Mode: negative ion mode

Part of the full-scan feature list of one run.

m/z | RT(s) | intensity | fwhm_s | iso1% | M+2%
523.207 | 264 | 2.0e1 | 4 | - | -
162.986 | 264 | 1.1e1 | 4 | - | -
697.189 | 265 | 4.5e1 | 3 | - | -
134.984 | 265 | 7.8e0 | 6 | - | -
174.877 | 265 | 5.1e0 | 5 | - | -
500.988 | 265 | 1.6e1 | 4 | - | -
372.041 | 266 | 1.7e1 | 7 | - | -
492.093 | 266 | 1.6e1 | 2 | - | -
206.969 | 266 | 9.1e0 | 4 | - | -
178.976 | 266 | 6.1e0 | 5 | - | -
205.052 | 266 | 5.3e0 | 3 | - | -
112.983 | 266 | 4.1e0 | 3 | - | -
581.170 | 267 | 3.1e1 | 3 | - | -
103.921 | 267 | 1.1e1 | 6 | - | -
566.180 | 267 | 4.5e0 | 4 | - | -
811.293 | 268 | 1.4e1 | 8 | - | -
134.987 | 268 | 8.1e0 | 6 | - | -
634.253 | 268 | 1.6e1 | 2 | - | -
117.931 | 268 | 1.3e1 | 5 | - | -
619.252 | 268 | 9.1e0 | 3 | - | -
829.294 | 269 | 4.4e1 | 4 | - | -
385.150 | 271 | 3.9e1 | 4 | - | -
223.093 | 271 | 2.6e1 | 3 | - | -
956.138 | 271 | 4.7e1 | 3 | - | -
977.099 | 271 | 4.6e1 | 3 | - | -
981.045 | 271 | 4.0e1 | 3 | - | -
529.971 | 271 | 3.9e1 | 3 | - | -
927.147 | 271 | 3.5e1 | 2 | - | -
1026.261 | 271 | 2.7e1 | 4 | - | -
578.981 | 271 | 1.9e1 | 5 | - | -
573.972 | 271 | 1.5e1 | 4 | - | -
557.013 | 272 | 4.3e1 | 4 | - | -
548.991 | 272 | 4.2e1 | 3 | - | -
445.034 | 272 | 3.2e1 | 2 | - | -
248.846 | 272 | 2.7e1 | 3 | - | -
511.045 | 272 | 2.1e1 | 4 | - | -
532.985 | 272 | 2.1e1 | 4 | - | -
115.919 | 272 | 1.4e1 | 5 | - | -
598.977 | 272 | 1.4e1 | 2 | - | -
102.950 | 273 | 1.1e1 | 6 | - | -
